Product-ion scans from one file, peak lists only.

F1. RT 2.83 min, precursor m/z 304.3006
m=304.3006 h=100
